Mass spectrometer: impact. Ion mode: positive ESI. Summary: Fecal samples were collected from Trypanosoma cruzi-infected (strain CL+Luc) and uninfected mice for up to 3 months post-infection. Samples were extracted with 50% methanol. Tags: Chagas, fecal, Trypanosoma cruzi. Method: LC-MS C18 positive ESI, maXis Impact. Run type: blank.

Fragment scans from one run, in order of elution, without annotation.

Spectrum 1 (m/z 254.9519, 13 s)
m/z                RelativeIntensity
-------------------------------------
168.927            21
169.939            34
176.943            21
180.926            13
183.917            30
185.934            14
186.943            29
194.944            13
195.915            30
196.961            15
198.929            28
200.945            27
203.946            43
213.926            35
214.923            14
216.945            23
231.936            14
233.918            21
234.953            100
235.954            41
252.949            30
252.975            16

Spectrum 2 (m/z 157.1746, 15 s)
m/z                RelativeIntensity
-------------------------------------
79.005             22
83.092             27
84.085             27
89.939             9
90.955             17
94.991             9
97.014             95
104.005            11
105.008            13
106.999            10
107.960            12
113.080            9
118.040            11
124.982            19
125.011            17
134.161            14
136.960            11
140.149            100
141.153            25
142.990            85
152.972            9
157.175            94

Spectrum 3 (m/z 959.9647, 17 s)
m/z                RelativeIntensity
-------------------------------------
82.953             7
146.024            8
149.956            15
155.994            20
178.041            10
245.930            13
247.942            13
256.966            12
276.015            12
315.938            9
319.875            10
365.094            8
375.426            10
433.947            12
677.981            8
790.019            9
821.173            10
830.569            8
861.786            8
922.010            53
957.984            15
959.960            100

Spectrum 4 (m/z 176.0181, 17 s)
m/z                RelativeIntensity
-------------------------------------
79.004             50
84.086             25
84.966             97
92.905             26
95.015             30
97.017             100
102.974            56
105.941            24
106.999            32
113.971            24
114.959            26
116.038            36
125.010            24
132.966            25
135.946            25
138.966            53
138.995            25
140.939            23
144.983            27
156.973            47
158.970            29
174.043            31

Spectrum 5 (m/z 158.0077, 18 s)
m/z                RelativeIntensity
-------------------------------------
79.005             32
84.968             35
86.103             9
88.997             8
97.014             61
97.974             11
104.005            21
106.998            28
112.108            8
113.968            16
117.067            8
124.982            22
125.005            22
126.979            10
131.022            9
131.983            10
133.984            60
134.938            9
134.984            9
142.962            10
142.990            100
152.971            11

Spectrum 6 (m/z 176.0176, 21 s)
m/z                RelativeIntensity
-------------------------------------
79.006             38
84.966             100
86.011             14
95.057             19
97.015             35
102.973            19
106.010            14
106.998            27
118.093            16
125.008            24
126.974            15
127.015            14
134.946            47
135.980            14
148.033            17
148.065            18
149.017            27
153.003            19
154.080            16
156.979            53
158.975            55
172.973            14

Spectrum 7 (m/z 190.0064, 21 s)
m/z                RelativeIntensity
-------------------------------------
84.967             100
97.014             21
102.979            37
105.050            13
109.981            14
117.950            12
120.087            26
120.988            13
134.995            16
140.973            26
144.005            15
148.948            14
148.989            13
152.957            24
156.965            15
158.984            77
159.008            16
160.988            17
166.989            15
170.966            18
174.986            65
176.988            34

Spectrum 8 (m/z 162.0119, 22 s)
m/z                RelativeIntensity
-------------------------------------
84.966             39
88.084             11
97.003             25
102.977            11
106.012            11
106.970            14
113.002            11
116.981            18
119.071            10
124.978            12
125.010            11
133.038            8
133.988            31
142.950            9
142.967            12
142.990            100
143.987            13
147.000            11
150.016            12
151.025            11
152.955            25
154.962            13

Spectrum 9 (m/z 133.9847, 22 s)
m/z                RelativeIntensity
-------------------------------------
75.051             10
86.093             9
87.103             13
88.956             10
97.007             11
101.041            8
104.002            31
106.970            19
107.000            8
108.118            11
108.967            11
115.011            7
115.976            24
116.080            11
116.940            21
116.969            9
124.983            16
127.971            17
133.987            100

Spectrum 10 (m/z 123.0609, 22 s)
m/z                RelativeIntensity
-------------------------------------
76.986             8
78.041             8
80.056             70
94.998             11
97.001             12
104.002            33
105.079            5
106.033            6
107.067            10
113.008            9
115.974            9
123.061            100

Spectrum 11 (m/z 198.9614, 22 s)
m/z                RelativeIntensity
-------------------------------------
84.092             17
84.926             15
84.969             26
89.949             15
113.973            11
120.992            17
125.965            10
127.045            10
131.977            13
133.110            11
138.972            14
140.962            10
142.981            12
149.035            10
152.955            18
156.967            26
156.975            29
159.001            12
168.980            13
174.979            100
176.985            41
192.986            29

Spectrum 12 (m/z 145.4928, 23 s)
m/z                RelativeIntensity
-------------------------------------
77.007             4
83.028             6
84.968             24
94.996             5
97.000             7
104.003            15
106.969            7
110.983            6
122.003            4
133.036            4
133.986            64
134.974            4
142.991            100
143.991            10

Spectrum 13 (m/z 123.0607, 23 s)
m/z                RelativeIntensity
-------------------------------------
78.042             5
79.004             14
79.051             8
79.947             8
80.057             100
81.058             8
84.968             16
86.032             9
90.955             4
93.027             7
96.053             22
97.014             9
102.975            5
104.003            13
105.051            6
107.000            5
116.936            5
123.061            79

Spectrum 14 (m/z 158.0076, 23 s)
m/z                RelativeIntensity
-------------------------------------
76.986             6
79.005             24
82.040             5
90.954             8
97.014             24
103.980            5
104.003            6
106.970            6
106.998            7
109.005            5
111.969            5
115.977            20
116.982            6
124.979            36
125.006            11
133.984            69
134.953            5
134.988            11
142.990            100
144.984            5
146.087            5
151.997            10

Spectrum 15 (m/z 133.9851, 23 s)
m/z                RelativeIntensity
-------------------------------------
78.988             7
79.005             15
84.966             15
87.000             7
87.112             9
94.995             21
97.016             7
104.003            23
105.001            16
105.028            12
110.986            9
113.007            15
115.009            11
115.972            15
116.937            49
116.969            9
117.936            8
123.018            7
133.984            100

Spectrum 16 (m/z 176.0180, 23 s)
m/z                RelativeIntensity
-------------------------------------
84.968             100
86.009             28
87.929             14
97.014             36
98.983             24
102.976            26
106.967            13
116.986            19
120.962            12
122.956            17
123.042            12
131.007            13
131.955            12
136.934            18
138.968            33
140.966            12
151.069            15
156.964            50
170.970            27
171.009            12
171.980            13
172.994            12

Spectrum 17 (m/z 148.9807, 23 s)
m/z                RelativeIntensity
-------------------------------------
83.936             7
84.967             100
86.926             9
86.970             11
87.952             7
88.959             11
97.013             13
99.011             9
102.978            34
106.997            9
117.010            15
120.965            7
120.985            14
122.026            12
123.020            7
124.977            9
127.004            9
132.004            8
132.109            9
133.987            23
138.992            8
144.005            8

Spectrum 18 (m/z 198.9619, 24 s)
m/z                RelativeIntensity
-------------------------------------
84.967             22
99.017             11
107.053            7
125.973            8
132.963            7
134.000            7
140.958            8
142.999            19
152.955            9
156.977            25
160.041            7
168.973            8
174.982            100
175.976            18
176.986            59
182.949            7
183.152            8
187.939            8
192.986            10
193.991            8
194.992            21
198.960            12

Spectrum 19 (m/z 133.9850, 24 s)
m/z                RelativeIntensity
-------------------------------------
79.002             9
81.006             21
84.022             12
88.925             8
88.960             8
90.953             12
91.062             11
92.906             9
94.997             14
97.016             32
97.966             13
104.009            20
104.971            10
106.963            12
106.996            7
107.057            7
115.974            12
116.931            10
124.981            36
125.986            14
131.970            13
133.985            100

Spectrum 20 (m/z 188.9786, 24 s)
m/z                RelativeIntensity
-------------------------------------
76.106             9
79.006             7
84.967             100
97.014             9
102.975            7
105.011            8
106.989            7
120.986            14
128.999            11
131.981            7
133.993            7
135.950            8
136.957            18
142.157            9
143.008            14
148.023            8
156.965            22
158.013            10
174.977            18
176.989            9
184.067            7
188.981            9

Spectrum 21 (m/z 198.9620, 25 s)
m/z                RelativeIntensity
-------------------------------------
84.967             18
85.072             8
90.936             7
102.977            13
107.000            16
107.956            6
108.054            10
114.967            9
120.961            9
138.963            6
153.010            7
156.927            9
156.969            15
157.974            8
158.950            8
158.994            6
168.967            7
170.967            20
174.984            100
176.982            22
188.975            10
192.985            24

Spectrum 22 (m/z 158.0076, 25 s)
m/z                RelativeIntensity
-------------------------------------
79.004             14
90.953             5
94.997             5
97.014             24
104.003            19
105.001            5
106.998            9
113.968            5
115.975            8
116.982            8
124.984            16
125.008            22
133.985            74
134.944            4
134.985            9
142.990            100
143.989            7
144.988            6

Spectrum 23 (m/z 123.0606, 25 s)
m/z                RelativeIntensity
-------------------------------------
79.006             6
80.058             66
85.992             6
88.029             7
96.051             6
96.999             4
103.953            6
104.003            7
105.051            5
106.036            5
123.061            100

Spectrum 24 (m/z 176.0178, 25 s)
m/z                RelativeIntensity
-------------------------------------
79.004             60
84.966             86
95.011             57
97.009             89
98.975             30
98.990             26
102.974            31
107.001            31
116.992            63
125.008            35
129.000            38
138.997            44
140.965            31
149.024            29
153.998            32
156.958            71
156.979            100
158.966            49
164.991            29
165.013            33
165.988            33
168.970            75

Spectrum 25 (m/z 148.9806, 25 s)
m/z                RelativeIntensity
-------------------------------------
75.035             9
77.997             5
79.006             12
84.967             100
86.996             5
88.022             8
88.961             22
90.956             6
96.989             5
97.011             6
99.029             6
102.978            26
105.009            12
106.970            7
120.985            20
122.023            12
123.019            6
125.003            7
135.000            5
139.033            7
140.985            9
141.977            6

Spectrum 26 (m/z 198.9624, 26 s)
m/z                RelativeIntensity
-------------------------------------
84.966             25
95.049             9
96.948             11
97.015             7
102.979            10
106.998            10
114.978            13
128.954            11
131.026            9
151.985            8
152.960            9
156.973            34
168.977            11
170.920            11
171.962            10
174.979            100
176.982            52
178.952            8
190.968            8
192.984            9
193.991            9
195.005            14

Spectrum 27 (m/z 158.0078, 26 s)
m/z                RelativeIntensity
-------------------------------------
79.003             8
94.999             4
97.014             11
104.002            16
106.999            7
124.981            12
133.985            35
134.948            4
142.990            100
143.991            4
152.956            6

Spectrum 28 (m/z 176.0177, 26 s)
m/z                RelativeIntensity
-------------------------------------
79.005             31
84.966             100
86.982             11
95.016             19
97.013             33
98.980             13
102.025            13
102.978            14
106.998            15
113.967            11
121.958            12
125.009            31
134.951            22
135.006            16
138.962            18
149.017            19
154.945            17
156.971            21
158.970            13
161.800            11
170.970            19
172.960            12

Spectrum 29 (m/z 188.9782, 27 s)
m/z                RelativeIntensity
-------------------------------------
74.942             17
74.985             19
84.967             100
86.961             11
90.954             11
93.003             13
97.966             12
102.981            12
106.998            12
110.962            11
112.995            12
120.991            54
121.978            21
125.006            19
134.946            25
140.991            11
158.983            25
161.005            13
164.947            12
168.931            11
174.976            12
176.993            22

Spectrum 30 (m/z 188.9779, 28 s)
m/z                RelativeIntensity
-------------------------------------
79.006             12
84.968             100
88.960             10
90.954             14
100.974            10
102.975            20
115.062            13
119.976            11
121.011            8
121.977            22
124.975            16
128.995            9
130.024            8
141.978            12
145.026            12
146.947            9
146.976            10
148.969            9
158.980            14
170.020            10
170.970            20
174.975            24

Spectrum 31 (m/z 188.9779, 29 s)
m/z                RelativeIntensity
-------------------------------------
74.959             7
79.061             6
84.966             100
85.021             5
90.952             8
102.976            23
106.970            8
106.996            16
119.976            7
122.961            9
131.012            8
136.959            8
137.960            8
139.987            6
142.166            7
146.964            6
150.980            6
154.966            6
163.010            6
166.959            8
170.969            10
174.974            8

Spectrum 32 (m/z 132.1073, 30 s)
m/z                RelativeIntensity
-------------------------------------
79.994             7
84.966             100
86.105             40
87.990             7
88.920             6
90.957             13
90.994             7
94.997             9
95.997             13
102.975            24
104.003            33
106.003            11
113.006            8
116.935            5
120.983            18
124.983            10
128.977            7

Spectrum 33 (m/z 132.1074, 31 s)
m/z                RelativeIntensity
-------------------------------------
79.007             11
84.966             100
86.101             54
90.983             6
95.996             12
96.082             5
97.005             9
98.987             13
102.976            17
104.003            51
105.003            21
106.972            13
108.966            7
113.966            12
115.026            12
115.974            12
120.985            9
132.104            9

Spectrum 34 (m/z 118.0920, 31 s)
m/z                RelativeIntensity
-------------------------------------
76.987             11
78.992             11
81.983             6
85.992             29
91.063             6
94.998             16
96.983             6
97.001             12
103.058            5
103.969            8
104.002            100
113.009            5
115.010            12
118.093            36

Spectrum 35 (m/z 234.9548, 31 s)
m/z                RelativeIntensity
-------------------------------------
84.964             6
102.974            6
118.952            8
121.088            7
160.911            7
165.926            16
166.963            7
169.944            11
176.067            6
183.971            5
185.936            11
186.934            8
191.008            6
198.001            8
198.937            20
201.944            6
203.945            14
212.965            7
213.085            6
216.938            9
219.925            6
234.954            100

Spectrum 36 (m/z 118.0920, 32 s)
m/z                RelativeIntensity
-------------------------------------
78.992             16
85.995             11
89.949             5
94.939             14
94.998             21
97.000             42
104.002            100
104.986            13
113.007            20
115.009            9
118.092            45

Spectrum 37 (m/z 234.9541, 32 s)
m/z                RelativeIntensity
-------------------------------------
84.966             15
88.960             4
95.091             4
131.094            8
133.980            4
156.980            4
161.924            4
162.963            5
165.015            7
167.919            4
167.943            4
168.935            4
169.932            4
175.041            6
188.982            5
194.942            8
198.932            6
203.938            14
206.957            4
216.946            19
232.948            6
234.954            100

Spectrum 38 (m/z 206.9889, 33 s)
m/z                RelativeIntensity
-------------------------------------
84.967             60
108.992            15
121.993            10
125.994            10
133.053            13
136.960            11
138.985            11
148.962            10
155.001            16
164.974            13
164.999            9
166.971            11
173.002            9
174.001            13
174.953            11
174.991            100
176.991            16
182.948            9
182.978            17
184.973            15
185.057            9
186.932            10

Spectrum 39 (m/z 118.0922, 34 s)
m/z                RelativeIntensity
-------------------------------------
78.990             10
85.991             9
90.952             5
94.997             23
97.002             6
104.003            100
105.852            6
113.009            29
115.014            6
118.090            13

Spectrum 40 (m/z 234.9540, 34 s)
m/z                RelativeIntensity
-------------------------------------
84.965             12
90.956             6
100.973            5
100.997            5
102.966            6
134.977            5
150.977            5
152.936            5
153.017            7
170.969            10
180.923            11
185.930            5
198.930            16
202.949            8
203.940            7
204.950            20
206.947            6
213.922            11
216.946            6
219.946            6
222.877            5
234.953            100

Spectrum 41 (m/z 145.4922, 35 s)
m/z                RelativeIntensity
-------------------------------------
84.967             17
85.969             4
104.002            8
114.008            4
115.976            6
119.005            5
124.977            9
125.096            4
133.984            20
134.944            5
142.990            100
143.991            4

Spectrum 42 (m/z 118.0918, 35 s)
m/z                RelativeIntensity
-------------------------------------
78.992             10
85.994             9
90.951             5
94.997             24
97.000             10
104.002            100
104.023            5
105.004            14
113.008            5
118.092            25

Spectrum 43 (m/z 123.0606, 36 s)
m/z                RelativeIntensity
-------------------------------------
78.042             17
78.991             4
79.049             9
80.023             7
80.057             99
81.058             6
96.050             32
97.001             19
97.018             5
97.038             6
103.975            6
104.001            9
105.000            5
105.075            6
115.976            10
123.061            100

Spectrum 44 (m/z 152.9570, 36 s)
m/z                RelativeIntensity
-------------------------------------
79.005             14
82.005             17
86.011             12
88.959             8
88.998             12
94.997             13
97.013             25
98.983             9
99.996             7
107.010            9
107.907            8
109.057            12
110.017            14
116.019            8
116.938            31
119.022            9
125.009            17
131.960            7
134.946            58
135.000            8
140.992            12
152.957            100

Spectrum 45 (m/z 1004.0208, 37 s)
m/z                RelativeIntensity
-------------------------------------
83.027             10
84.088             100
84.966             50
85.086             15
86.104             44
102.976            7
120.994            5
196.928            7
249.002            6
453.965            9
485.287            6
655.785            4
678.960            4
680.125            4
725.682            5
801.138            8
822.970            8
902.049            5
918.982            4
922.016            12
943.994            70
944.984            20

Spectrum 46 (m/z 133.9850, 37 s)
m/z                RelativeIntensity
-------------------------------------
74.944             8
76.985             10
79.005             13
81.054             6
85.999             10
86.967             5
89.942             8
90.956             6
91.061             6
97.000             8
97.014             12
104.002            40
105.997            8
106.969            38
107.022            8
111.015            6
115.971            16
116.938            9
122.999            7
124.975            15
132.174            5
133.984            100

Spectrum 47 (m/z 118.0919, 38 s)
m/z                RelativeIntensity
-------------------------------------
85.993             13
94.998             28
97.001             18
104.003            100
104.999            5
106.002            7
113.007            28
115.012            5
116.011            6
118.095            4

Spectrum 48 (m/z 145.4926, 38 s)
m/z                RelativeIntensity
-------------------------------------
84.966             14
94.998             7
97.001             9
106.969            8
113.009            5
115.976            10
128.053            6
133.988            45
141.050            5
142.990            100
143.981            5

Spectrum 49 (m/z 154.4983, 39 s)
m/z                RelativeIntensity
-------------------------------------
86.995             7
95.019             10
96.010             6
97.003             5
97.966             7
101.013            8
103.964            5
104.001            15
104.999            8
110.980            5
113.009            8
133.987            37
134.947            17
134.982            8
135.943            8
142.991            100
147.000            8
152.960            12

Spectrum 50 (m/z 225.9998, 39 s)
m/z                RelativeIntensity
-------------------------------------
84.965             11
97.015             9
97.980             11
114.965            9
117.941            9
120.960            13
135.949            8
138.971            24
139.079            16
146.970            15
154.970            12
156.979            23
163.948            11
166.967            10
174.946            10
174.989            100
175.029            9
175.984            8
177.982            10
184.973            27
200.946            9
202.985            23

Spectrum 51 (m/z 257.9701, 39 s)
m/z                RelativeIntensity
-------------------------------------
84.967             10
95.097             11
133.985            29
142.990            44
143.990            11
145.028            13
152.941            12
170.968            21
175.033            14
179.050            10
202.923            13
202.959            10
206.987            17
212.922            14
216.953            18
229.103            10
230.939            16
231.939            10
234.956            100
248.944            20
252.964            46
254.963            14

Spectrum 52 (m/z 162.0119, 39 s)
m/z                RelativeIntensity
-------------------------------------
78.992             26
84.023             9
84.966             100
86.009             12
90.020             9
97.964             8
102.979            10
103.017            8
104.001            36
116.039            10
116.065            11
119.090            9
128.992            9
133.012            8
133.959            8
133.987            50
134.947            25
134.995            11
142.990            98
148.046            17
152.956            22
156.965            8

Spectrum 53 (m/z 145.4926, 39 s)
m/z                RelativeIntensity
-------------------------------------
77.996             10
84.965             36
86.067             8
86.962             5
96.992             6
100.081            5
100.121            6
101.028            5
102.978            9
104.005            13
115.060            6
116.969            5
118.039            8
123.971            5
124.981            22
128.957            6
133.987            57
134.946            5
135.896            5
135.982            5
142.991            100
143.991            42

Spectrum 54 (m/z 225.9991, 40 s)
m/z                RelativeIntensity
-------------------------------------
76.958             6
84.965             22
95.054             6
108.963            7
116.982            15
122.976            11
131.982            11
138.971            13
140.962            10
141.968            10
149.910            8
156.979            25
158.994            8
163.941            11
166.964            6
174.990            100
181.935            8
183.999            12
184.973            55
186.969            8
191.919            10
209.963            7

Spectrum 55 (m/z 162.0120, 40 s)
m/z                RelativeIntensity
-------------------------------------
79.003             5
84.967             22
85.993             6
89.970             7
93.027             8
94.996             6
97.000             8
98.978             8
102.970            8
104.001            37
106.968            5
108.004            6
114.970            9
123.013            13
124.982            12
125.045            8
129.015            6
133.985            33
134.947            9
142.991            100
147.088            5
154.978            7

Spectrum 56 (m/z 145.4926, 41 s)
m/z                RelativeIntensity
-------------------------------------
84.967             17
88.960             9
93.022             4
103.982            4
104.005            5
106.971            14
122.022            7
124.978            8
133.986            33
134.095            6
136.981            5
139.000            6
142.988            100

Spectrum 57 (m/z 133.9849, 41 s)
m/z                RelativeIntensity
-------------------------------------
76.986             12
79.006             8
87.100             6
88.959             7
90.954             6
95.996             10
97.015             9
97.858             5
97.987             5
98.991             11
104.001            43
105.000            10
106.969            5
107.955            6
113.062            7
114.000            12
115.972            28
116.938            19
118.069            8
118.969            7
123.005            8
133.986            100

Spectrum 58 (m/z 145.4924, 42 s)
m/z                RelativeIntensity
-------------------------------------
84.966             24
94.998             7
97.005             6
98.002             4
98.992             7
102.975            5
115.011            6
123.970            6
124.979            15
133.985            38
142.879            5
142.991            100
143.992            6

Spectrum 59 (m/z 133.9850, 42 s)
m/z                RelativeIntensity
-------------------------------------
74.961             5
76.055             8
79.006             20
79.063             6
88.961             7
88.990             6
94.997             6
97.003             6
97.965             7
102.961            7
104.005            7
105.004            6
106.968            8
108.090            9
115.978            24
116.931            12
122.999            7
124.957            7
124.980            16
125.977            10
132.048            6
133.986            100

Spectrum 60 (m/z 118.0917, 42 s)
m/z                RelativeIntensity
-------------------------------------
76.987             30
78.990             12
83.058             17
85.991             41
91.061             9
94.996             16
97.003             82
104.003            100
105.001            17
107.017            20
113.005            42
116.009            15
118.093            41

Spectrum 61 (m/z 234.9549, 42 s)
m/z                RelativeIntensity
-------------------------------------
81.041             6
118.953            6
134.946            6
134.983            9
144.963            6
169.935            21
170.966            10
177.060            7
180.916            7
185.921            6
191.949            9
198.937            21
200.954            8
201.925            9
203.938            13
204.951            10
212.969            12
216.941            22
222.811            8
226.870            6
230.946            6
234.954            100

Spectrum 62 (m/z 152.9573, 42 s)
m/z                RelativeIntensity
-------------------------------------
74.986             14
79.005             43
88.000             8
95.092             10
104.001            64
107.005            17
108.002            9
108.962            9
110.984            8
115.972            9
116.936            37
117.015            9
117.068            9
134.917            13
134.949            100
136.948            11
140.987            11
141.988            8
142.988            9
145.107            14
146.999            10
152.957            66

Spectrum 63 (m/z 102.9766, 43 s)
m/z                RelativeIntensity
-------------------------------------
74.984             7
79.027             9
84.967             100
88.031             16
97.035             10
